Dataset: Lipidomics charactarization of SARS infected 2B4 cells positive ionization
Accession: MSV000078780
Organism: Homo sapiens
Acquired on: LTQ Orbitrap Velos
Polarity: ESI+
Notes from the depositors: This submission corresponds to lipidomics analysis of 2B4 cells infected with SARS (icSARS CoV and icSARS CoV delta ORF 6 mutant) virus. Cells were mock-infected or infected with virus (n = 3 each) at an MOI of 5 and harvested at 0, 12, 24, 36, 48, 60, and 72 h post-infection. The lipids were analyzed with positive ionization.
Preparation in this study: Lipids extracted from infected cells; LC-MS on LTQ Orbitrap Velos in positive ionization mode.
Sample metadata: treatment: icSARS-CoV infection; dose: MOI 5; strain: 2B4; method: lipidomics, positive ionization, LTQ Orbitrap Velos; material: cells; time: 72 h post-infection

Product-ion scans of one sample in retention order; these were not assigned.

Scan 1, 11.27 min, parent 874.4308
# peak_mz,Relative intensity
283.0322,6.2
460.2820,4.1
494.3115,3.5
553.3976,4.5
559.3499,7.8
569.2546,25.0
592.5812,7.8
604.6604,2.6
606.4069,6.1
607.3458,6.6
614.5671,22.1
647.4647,2.8
675.6311,5.0
689.5748,34.6
711.3740,3.0
724.4092,4.4
727.4855,2.9
740.3234,34.2
741.3168,100.0
753.2165,2.5
760.7480,4.5
773.5401,10.0
783.3863,3.5
787.3510,8.3
793.4852,4.3
798.4301,3.4
811.3606,6.9
814.4531,3.8
821.4249,5.9
828.3348,2.8
830.5612,3.6
831.6227,2.8
838.3703,5.9
839.4244,22.6
856.4734,40.6
857.3799,46.6

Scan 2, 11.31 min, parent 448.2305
# peak_mz,Relative intensity
239.1765,2.3
313.1058,2.1
314.1826,3.0
333.3272,2.3
377.2119,3.4
388.2066,2.8
392.0576,5.8
402.2067,2.6
413.2081,5.0
429.2318,2.3
430.2412,19.8
431.1673,100.0
432.0647,3.3
439.9825,4.4

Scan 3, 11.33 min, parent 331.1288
# peak_mz,Relative intensity
83.0554,8.1
101.1134,3.0
174.9535,55.7
180.9727,6.4
227.0861,6.2
231.0265,34.6
249.1003,2.9
261.0463,2.0
271.0988,4.3
275.0595,100.0
285.1383,5.5
289.2158,2.7
293.1643,4.7
295.1360,4.1
301.0681,2.7
303.1691,4.1
312.1995,5.3
313.1754,30.7
314.1656,3.0

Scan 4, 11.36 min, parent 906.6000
# peak_mz,Relative intensity
300.1061,7.4
357.0361,5.6
605.6086,78.1
628.5669,9.0
642.4406,8.7
646.5168,21.0
648.6138,7.5
650.5220,9.1
720.6899,7.3
721.6860,16.2
734.4526,9.3
744.1705,6.0
758.2668,9.5
759.2596,8.0
767.3917,6.6
797.2065,8.3
803.5348,10.3
808.7293,14.1
819.5615,6.4
825.7259,6.6
834.8804,16.1
838.5329,6.0
846.4229,10.5
853.5393,8.0
857.4764,6.1
860.4316,27.6
861.6360,6.9
863.3065,8.1
864.4191,5.8
865.2573,6.0
866.9811,7.0
871.4297,23.0
882.3792,10.4
888.5674,100.0
889.5567,24.9
891.7888,9.8

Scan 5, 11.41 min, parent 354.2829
# peak_mz,Relative intensity
103.0398,100.0
175.0546,79.9
337.1133,49.3

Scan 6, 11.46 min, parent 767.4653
# peak_mz,Relative intensity
184.0351,6.7
233.0718,13.8
293.2224,11.0
353.2479,26.6
455.1565,3.9
483.2617,5.8
491.5136,4.1
529.3810,3.9
558.2679,5.8
582.4516,4.4
589.9004,4.2
605.5652,14.5
626.5471,45.6
627.5676,35.9
631.4322,5.7
661.1072,9.8
662.4467,4.4
669.5485,31.9
692.0683,7.0
693.2758,4.6
694.3582,3.9
707.4476,80.6
708.6633,4.9
711.2731,4.3
721.3110,12.2
722.5330,5.4
723.5496,9.6
724.4669,7.3
729.0534,4.9
731.3297,7.3
732.3926,29.2
736.6950,6.5
737.5325,9.2
749.3788,99.8
750.4069,100.0
751.2025,8.6

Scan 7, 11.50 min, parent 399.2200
# peak_mz,Relative intensity
110.9978,2.3
119.0503,100.0
120.0347,4.4
129.0226,8.8
133.0081,5.2
133.9951,2.2
151.0378,2.2
249.1101,3.8
261.0718,19.0
263.0957,11.6
279.0766,34.7
285.0723,3.0
299.1298,7.9
329.1175,4.1
339.2430,2.9
343.2194,2.3
353.1963,3.3
363.2773,3.8
367.1740,2.4
381.1953,21.4
382.2645,2.2

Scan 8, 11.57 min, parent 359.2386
# peak_mz,Relative intensity
196.9170,3.6
231.1713,2.1
239.0796,3.5
251.1297,2.1
253.0665,2.0
259.0587,2.2
265.2015,2.1
267.0888,3.0
271.0653,7.5
275.1674,2.7
277.0857,4.4
285.0388,18.6
287.1569,2.7
295.1607,4.4
296.1815,3.4
297.1241,2.4
299.0854,10.2
303.0875,25.0
313.1257,13.6
315.2211,5.3
317.2069,4.3
321.1919,10.3
323.1674,10.1
327.0840,3.9
331.1276,7.8
340.3116,2.2
341.1422,100.0
342.1158,9.2

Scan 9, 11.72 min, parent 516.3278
# peak_mz,Relative intensity
305.2020,2.2
373.1684,23.6
400.1636,3.1
443.2603,22.3
457.3078,2.4
460.2369,7.0
470.2894,3.4
480.2631,2.0
481.2617,7.6
498.3236,15.8
499.2899,100.0
499.8940,3.9
507.4922,7.7

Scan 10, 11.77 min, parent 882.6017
# peak_mz,Relative intensity
295.0980,7.4
595.3841,7.9
621.3576,9.1
622.5334,43.0
623.6582,17.2
624.9222,7.6
627.6946,7.1
683.6117,7.4
697.4698,8.0
707.3575,8.6
721.3565,5.9
747.2699,5.7
753.4255,18.8
784.5663,6.1
789.1657,6.5
791.0521,9.4
795.5014,60.9
796.6911,5.7
797.4124,5.5
801.5908,6.5
806.4653,5.9
819.4872,6.9
822.1068,13.3
822.9445,7.3
826.4992,10.9
829.4453,9.8
836.4765,6.6
837.4509,10.1
838.4077,14.0
839.2141,6.8
846.5148,10.5
847.5159,34.8
850.5555,7.6
854.2672,8.4
864.3994,86.1
865.4592,100.0

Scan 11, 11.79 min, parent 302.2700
# peak_mz,Relative intensity
102.1186,2.2
106.1270,5.5
120.0160,18.7
197.1560,100.0
232.0248,2.6
240.2455,2.5
241.1425,3.4
242.1372,3.3
244.2076,2.2
245.1670,3.9
246.0882,7.7
255.1167,9.8
256.2070,38.3
257.1560,2.2
258.1256,3.6
259.1299,3.3
260.1253,5.2
266.1605,2.9
267.2120,2.0
274.1707,6.4
283.1239,10.4
284.1812,71.3
285.1481,10.9

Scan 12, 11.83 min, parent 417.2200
# peak_mz,Relative intensity
91.0548,3.6
92.0345,2.2
119.0358,100.0
120.0320,68.9
121.0377,18.3
126.9859,7.3
127.9546,3.7
128.9597,2.4
132.9909,6.3
133.9945,3.7
248.0420,2.3
249.0460,2.2
253.1028,2.6
277.0592,2.6
278.0661,5.6
279.0756,9.8
280.0614,2.8
281.0787,3.4
295.0571,5.7
296.0711,18.1
297.0628,27.1
328.9575,3.6
347.1241,5.5
361.1655,4.0
381.2964,2.0
399.1884,15.8
400.2696,2.5
400.9864,3.0

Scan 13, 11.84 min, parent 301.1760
# peak_mz,Relative intensity
173.0669,3.8
201.1347,2.5
203.1207,3.1
213.0801,2.8
217.1329,3.7
227.0845,4.7
229.1656,3.0
231.1284,4.2
239.2010,2.0
240.2264,2.6
241.1365,9.8
243.1094,4.2
245.0545,20.5
255.1370,30.5
257.0974,5.2
259.0783,7.4
265.1097,8.3
269.1270,3.6
273.1374,15.1
282.1874,7.3
283.1473,100.0
284.1882,5.7

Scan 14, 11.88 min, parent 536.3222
# peak_mz,Relative intensity
97.0646,3.4
102.1278,2.3
115.0748,100.0
119.0847,3.6
149.0440,16.5
157.0851,3.3
167.0551,4.2
184.0728,10.7
189.0933,3.5
221.0838,3.1
223.0616,2.3
231.1024,2.8
263.1577,2.7
281.0495,24.7
299.0602,34.8
341.0150,3.0
344.9760,7.9
359.0256,4.7
415.0334,10.3
460.9460,4.8
461.9501,2.9
520.9153,42.0

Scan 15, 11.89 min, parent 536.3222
# peak_mz,Relative intensity
281.0078,5.3
480.3195,2.7
501.2400,100.0
503.0412,8.3
517.3919,2.4
518.4484,15.9
519.1865,31.4
521.0697,2.7
527.8376,2.1

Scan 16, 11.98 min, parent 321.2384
# peak_mz,Relative intensity
111.0062,7.3
133.0091,14.6
151.0693,2.9
161.0371,3.1
177.0404,3.4
193.0821,2.9
195.0764,11.8
209.0312,3.3
211.0668,2.3
215.0649,3.4
219.0994,2.9
221.1217,26.1
222.0276,2.2
227.1068,2.2
233.1266,8.1
235.1012,2.3
237.1310,5.4
238.1061,5.1
239.1540,4.7
247.1778,4.5
249.1464,2.4
250.1306,3.6
251.1378,95.9
261.1986,5.8
263.2197,3.9
265.0851,9.4
275.2342,6.7
277.1833,3.5
279.1335,7.2
285.1650,8.0
289.1203,2.2
291.1750,15.2
293.1273,11.7
303.1706,100.0
304.1909,4.0
321.2357,7.5

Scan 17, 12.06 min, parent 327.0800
# peak_mz,Relative intensity
105.0453,2.8
133.0956,4.4
187.1235,3.9
207.1858,3.0
209.1517,2.3
221.1080,11.5
223.0159,6.7
235.1698,5.4
239.1098,4.1
243.2297,2.4
248.9207,3.3
250.9877,9.5
253.1216,30.5
253.9298,3.6
257.1605,16.2
267.1142,5.1
269.1325,2.2
270.1560,4.6
271.1045,43.3
281.1220,78.8
282.2359,5.9
283.1387,19.9
285.2204,7.5
291.1827,42.0
294.1724,3.8
295.2050,7.3
297.1632,2.3
299.1696,10.9
308.1076,14.1
309.1465,100.0
310.1953,13.1

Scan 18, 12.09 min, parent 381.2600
# peak_mz,Relative intensity
133.0419,2.8
185.0259,53.0
201.0761,2.3
210.2001,3.3
231.1059,3.7
233.1443,2.8
245.1249,3.5
247.0520,2.4
255.1344,2.3
261.1374,5.9
263.1189,2.3
265.1246,2.4
279.0865,17.4
280.0973,28.7
281.0966,11.9
291.2188,2.2
305.1945,2.3
307.1910,7.1
311.1581,3.6
317.1891,2.1
319.1588,2.3
321.1400,10.9
325.1837,14.7
335.1622,18.9
337.1817,4.4
339.1465,4.0
345.1769,13.6
346.2198,7.7
347.2516,2.2
349.1474,11.4
350.1976,2.8
351.1642,3.8
353.1772,6.4
362.2167,7.3
363.1868,100.0
364.2036,27.5

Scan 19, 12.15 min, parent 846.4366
# peak_mz,Relative intensity
236.0334,8.9
265.1971,4.0
415.2549,8.5
432.2737,4.7
503.5158,6.0
521.5323,9.7
531.3132,8.9
562.2009,9.4
564.2899,12.7
605.5777,8.9
625.4557,4.3
643.5428,7.3
647.3761,5.9
660.7207,9.4
661.6096,100.0
679.6188,4.9
731.5015,10.3
745.4756,5.1
755.4067,4.4
759.5247,8.5
772.4352,5.2
783.4095,7.6
790.4844,5.9
791.3657,4.3
793.5153,11.3
800.4802,7.0
802.4750,6.0
810.4335,4.7
811.4014,34.7
816.2832,5.5
817.2274,5.6
824.5989,4.6
827.4480,6.4
828.4583,38.3
829.3923,43.5
837.4224,7.1

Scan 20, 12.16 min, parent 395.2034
# peak_mz,Relative intensity
132.9811,3.1
153.0020,2.2
155.0669,20.0
169.0674,2.1
199.0586,2.9
225.0760,100.0
245.0697,4.5
255.0911,2.8
261.0758,3.3
321.1738,5.9
335.1735,2.4
339.1332,2.1
349.1527,3.3
377.2083,11.4
395.2026,2.9

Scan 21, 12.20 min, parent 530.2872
# peak_mz,Relative intensity
135.0306,100.0
363.2082,3.4
419.1955,87.5
457.2713,2.2
508.8298,2.9
512.2829,3.8
513.2867,11.3

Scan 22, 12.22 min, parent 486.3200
# peak_mz,Relative intensity
226.1062,2.7
227.0578,5.5
319.1710,3.9
329.0921,4.4
336.1156,2.9
339.2220,7.0
375.2391,4.0
395.2010,7.1
396.2386,11.5
397.1710,45.3
398.1649,2.3
399.2639,3.0
410.1619,2.0
411.2196,3.2
412.1431,11.7
413.2250,5.0
416.2234,2.7
423.2668,2.8
426.4348,2.9
430.5105,10.2
431.1457,6.3
440.2076,17.6
442.2525,2.9
450.3600,6.6
451.1930,7.0
456.3588,2.1
458.3141,2.8
468.2213,39.1
469.2023,100.0
477.4453,8.1

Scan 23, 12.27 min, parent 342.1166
# peak_mz,Relative intensity
97.0411,38.4
98.0196,52.2
115.9584,40.6
127.9933,4.6
132.9901,100.0
150.0342,17.0
151.0144,49.5
178.0047,14.7
193.0572,10.0
202.0711,7.3
235.0424,23.4
236.0454,12.6
237.0687,5.2
243.0710,5.6
248.0565,26.8
249.1895,6.2
265.0748,29.2
266.0600,29.4
267.2542,8.1
271.0772,4.9
281.0964,21.3
282.0999,6.2
285.1458,14.0
286.1048,11.3
295.1470,8.9
296.1202,12.8
297.2171,5.3
305.1548,6.4
306.2423,7.2
307.2323,6.5
313.2087,6.6
314.1520,4.6
323.1501,65.8
324.1608,95.7
325.1409,31.9
327.0686,5.5

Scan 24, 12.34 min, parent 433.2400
# peak_mz,Relative intensity
97.0850,5.5
98.9839,15.5
119.0850,100.0
165.0645,8.3
167.1752,5.4
178.0303,5.8
191.0991,5.0
381.6804,6.4

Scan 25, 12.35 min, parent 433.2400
# peak_mz,Relative intensity
119.0283,20.9
172.9982,3.2
208.9648,3.8
253.0988,14.5
259.1797,3.8
265.1867,3.3
283.1019,14.0
299.0803,5.5
315.1086,2.1
319.0818,2.7
320.9012,9.9
322.8586,7.3
331.0652,2.8
345.1213,3.0
352.3615,3.7
359.1788,12.7
363.2221,7.4
370.1740,4.1
373.1450,5.1
375.2037,3.3
377.1088,11.1
387.2554,9.5
388.3628,2.5
391.2504,2.7
397.2458,7.5
398.1946,10.9
405.2933,4.7
414.3389,2.1
415.2184,55.9
416.1782,100.0
424.4389,4.6

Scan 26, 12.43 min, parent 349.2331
# peak_mz,Relative intensity
249.1183,62.1
261.1893,2.9
279.1342,100.0
319.1912,5.7
321.1971,6.2
331.1840,17.6

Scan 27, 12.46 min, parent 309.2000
# peak_mz,Relative intensity
115.0349,3.4
193.0589,4.2
207.1795,2.5
221.0714,64.4
227.2047,8.0
231.1245,4.4
239.1781,2.2
249.2168,4.1
253.0971,100.0
263.2155,8.8
273.3011,3.1
277.1167,59.8
281.1643,3.2
291.1852,30.4
292.2091,2.5

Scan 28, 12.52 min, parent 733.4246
# peak_mz,Relative intensity
183.9520,64.1
184.9628,10.1
221.0380,21.8
249.0382,12.9
319.1429,100.0
698.3841,2.2
715.2515,5.8
716.2613,5.5

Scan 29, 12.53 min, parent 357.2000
# peak_mz,Relative intensity
249.1091,2.9
286.1004,2.4
287.0983,12.3
319.2057,100.0
320.1676,22.8
321.1976,7.7
339.1602,3.0

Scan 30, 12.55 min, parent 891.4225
# peak_mz,Relative intensity
432.3726,5.4
460.4984,10.4
508.3412,6.4
609.6829,6.1
632.0345,8.0
674.2719,5.9
706.6006,28.2
730.4514,5.2
741.4399,5.1
754.4578,8.5
755.5554,26.2
760.7176,7.3
782.4053,5.4
791.5095,7.0
797.3912,11.5
798.3624,5.0
801.5283,5.6
804.6904,5.3
812.8740,6.1
817.2605,10.0
828.2039,5.6
829.8132,6.0
831.5699,23.7
832.6698,5.2
833.5374,5.9
835.4279,6.3
838.3289,6.3
845.5778,12.7
847.3608,15.7
855.5353,8.8
856.5480,53.2
861.4850,10.1
863.2046,6.0
873.4205,100.0
874.5735,80.1
875.2972,6.5

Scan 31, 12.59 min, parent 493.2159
# peak_mz,Relative intensity
135.0530,11.2
184.0550,4.3
209.0264,12.5
297.1188,7.8
325.1348,15.2
327.2308,6.4
345.2707,3.5
357.1537,5.0
375.0017,6.8
387.1397,4.2
393.1783,3.5
395.2882,4.2
399.1407,3.6
404.3117,2.7
405.2256,3.4
409.1787,2.9
411.1775,3.1
419.1077,11.3
423.2455,4.3
433.1837,6.8
435.3181,2.8
436.2419,3.1
437.2806,17.1
447.3061,10.9
449.3241,2.4
457.2768,17.0
458.1953,11.1
461.2417,3.6
463.3161,2.5
465.2383,7.6
474.5343,11.5
475.2954,80.5
476.2003,100.0
477.1439,4.3
484.5269,10.8
493.2089,25.1

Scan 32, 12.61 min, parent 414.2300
# peak_mz,Relative intensity
133.0979,2.9
247.1016,3.1
263.0917,24.9
279.1085,14.4
280.0788,24.1
379.2372,4.4
396.1997,28.1
397.1612,100.0

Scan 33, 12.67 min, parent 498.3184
# peak_mz,Relative intensity
102.0926,2.8
169.0374,3.1
228.1358,3.7
272.0355,26.0
273.0313,27.3
313.2202,12.7
317.0974,3.6
331.0847,3.5
333.1398,2.7
357.2100,15.4
363.1558,4.4
377.2437,4.8
378.1341,10.8
393.2230,4.0
411.2223,3.4
413.1368,3.4
421.1185,24.2
422.1460,76.1
423.1786,2.9
424.2045,4.2
425.2359,4.0
428.3733,2.8
435.2762,4.1
441.3004,3.2
442.1769,12.1
452.2005,10.6
454.2520,3.4
455.2759,4.5
456.1766,3.0
461.4029,4.6
462.2104,15.7
463.1710,11.5
468.2093,3.1
480.2244,100.0
481.2363,52.1
489.5471,9.4

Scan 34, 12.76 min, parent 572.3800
# peak_mz,Relative intensity
135.0725,5.7
136.0022,5.0
136.9802,2.1
266.1449,2.6
267.0564,2.3
285.1712,5.1
286.0807,10.8
287.0870,9.9
288.1174,4.5
325.1112,3.9
326.1173,12.0
327.1487,14.8
328.1428,13.1
329.1593,4.3
330.1364,4.1
387.2170,5.2
415.2558,3.0
460.3141,2.4
503.1625,3.1
512.3389,8.2
516.3413,4.4
526.1897,5.4
529.2645,2.1
537.2851,6.7
542.2999,7.2
554.3207,22.3
555.3736,100.0
563.6761,6.1

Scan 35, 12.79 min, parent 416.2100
# peak_mz,Relative intensity
91.0528,3.4
119.0638,100.0
120.0608,61.3
127.0090,8.5
127.9940,3.1
133.0032,5.2
133.9910,2.8
247.0831,2.0
248.0829,2.4
277.0919,5.1
278.0660,7.1
279.1691,2.2
280.1200,3.3
295.0991,17.1
296.1034,28.4
398.2109,5.0
399.2633,3.4

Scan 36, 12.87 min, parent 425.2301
# peak_mz,Relative intensity
91.0374,3.0
119.0314,100.0
133.0127,12.6
141.0091,6.8
150.9911,4.8
161.0638,11.4
171.0388,3.5
187.0360,6.7
197.0538,2.0
215.0385,20.5
233.0698,6.3
249.0581,2.1
275.1003,18.8
277.0867,2.9
291.1013,19.7
365.1591,3.5
383.1356,2.8
390.2939,12.6
407.2477,5.5
408.3202,35.3

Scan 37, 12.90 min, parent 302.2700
# peak_mz,Relative intensity
71.1005,3.2
73.0429,3.1
84.0525,2.2
85.1027,3.3
102.0316,100.0
116.0530,15.6
119.9945,44.2
242.2263,9.8
245.1017,5.5
246.0794,9.7
256.2045,5.0
266.2011,5.1
274.1439,2.4
283.1336,3.4
284.1870,30.6
285.1367,3.4

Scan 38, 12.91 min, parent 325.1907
# peak_mz,Relative intensity
135.0140,52.5
173.0619,7.9
269.0977,100.0
269.9025,2.1
279.1492,2.4
281.1539,2.4
283.1443,2.2
293.1404,2.2
297.1353,2.4
306.2031,2.7
307.1726,24.9

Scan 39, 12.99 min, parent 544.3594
# peak_mz,Relative intensity
132.9991,2.1
184.1061,3.2
283.1062,2.2
285.1212,5.8
304.2718,2.2
305.2142,2.2
319.3163,2.0
345.1673,2.5
369.2820,2.2
403.2226,10.3
410.2842,2.5
415.3841,2.0
439.2289,2.6
457.3445,2.3
471.1789,11.1
483.3983,2.6
484.3381,4.8
488.1128,7.0
495.3569,2.6
496.3011,42.5
498.2841,3.7
499.1838,2.1
501.2842,6.0
508.2537,4.8
509.3407,8.4
513.4432,3.3
514.3246,81.9
522.8227,2.2
526.3047,100.0
527.3118,83.0
528.2524,3.0
535.5080,14.9
536.3935,2.4

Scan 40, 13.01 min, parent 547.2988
# peak_mz,Relative intensity
119.0809,12.6
132.9681,11.1
207.9839,9.5
221.1805,8.7
233.0908,21.1
235.0996,11.1
243.0527,10.9
251.1415,15.9
259.1047,5.3
273.1317,16.0
277.1262,6.8
279.1389,8.1
307.1228,7.6
323.1284,5.9
393.2343,8.2
397.2257,8.9
411.2000,25.5
413.2213,11.1
427.2125,34.5
442.1935,10.4
456.3330,6.8
460.1968,12.2
475.3864,5.9
477.2172,7.3
487.3349,7.2
491.2939,10.5
501.2921,12.7
503.3002,8.1
511.2633,16.4
512.3351,17.5
517.1941,53.8
519.3250,7.3
529.3422,100.0
530.3149,46.6
538.4822,52.0
547.3041,29.7
